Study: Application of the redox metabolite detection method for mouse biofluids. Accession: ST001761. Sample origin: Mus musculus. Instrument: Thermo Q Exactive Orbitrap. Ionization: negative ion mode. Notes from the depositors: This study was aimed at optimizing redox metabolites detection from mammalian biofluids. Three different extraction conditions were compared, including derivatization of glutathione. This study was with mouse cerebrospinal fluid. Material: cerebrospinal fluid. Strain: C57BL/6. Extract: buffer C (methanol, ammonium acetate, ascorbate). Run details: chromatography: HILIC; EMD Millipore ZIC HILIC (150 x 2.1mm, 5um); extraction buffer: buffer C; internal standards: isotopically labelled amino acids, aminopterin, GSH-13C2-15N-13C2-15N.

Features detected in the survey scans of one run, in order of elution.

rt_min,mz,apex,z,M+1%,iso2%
6.86,151.077,2.2e4,-,-,-
6.89,149.010,3.6e4,-,-,-
6.89,201.114,2.6e4,-,-,-
6.89,105.056,2.4e4,-,-,-
6.91,151.027,1.6e5,-,-,-
6.91,191.014,1.6e5,-,-,-
6.91,394.968,1.6e5,-,-,-
6.91,129.016,1.5e5,-,-,-
6.91,298.945,5.0e4,-,-,-
6.91,94.978,4.4e4,-,-,-
6.91,301.070,3.8e4,-,-,-
6.91,125.901,3.1e4,-,-,-
6.91,211.136,2.5e4,-,-,-
6.91,176.021,2.2e4,-,-,-
6.93,429.081,2.6e4,-,-,-
6.94,76.970,2.5e5,-,-,-
6.94,166.055,1.8e5,-,-,-
6.94,152.981,9.7e4,-,-,-
6.94,171.067,5.2e4,-,-,-
6.94,130.999,4.1e4,-,-,-
6.94,159.067,3.3e4,-,-,-
6.94,129.031,3.2e4,-,-,-
6.94,113.997,3.2e4,-,-,-
6.94,169.099,2.9e4,-,-,-
6.94,122.034,2.8e4,-,-,-
6.94,166.024,2.8e4,-,-,-
6.94,318.968,2.8e4,-,-,-
6.94,139.052,2.5e4,-,-,-
6.94,138.057,2.2e4,-,-,-
6.96,431.097,1.5e5,1,22,-
6.96,96.978,1.0e5,-,-,-
6.96,385.091,7.7e4,-,-,-
6.96,134.048,5.2e4,-,-,-
6.96,235.123,4.8e4,-,-,-
6.96,92.026,2.4e4,-,-,-
6.96,107.051,2.4e4,-,-,-
6.99,104.036,5.0e4,-,-,-
6.99,274.078,3.7e4,-,-,-
6.99,99.046,3.6e4,-,-,-
6.99,96.985,2.8e4,-,-,-
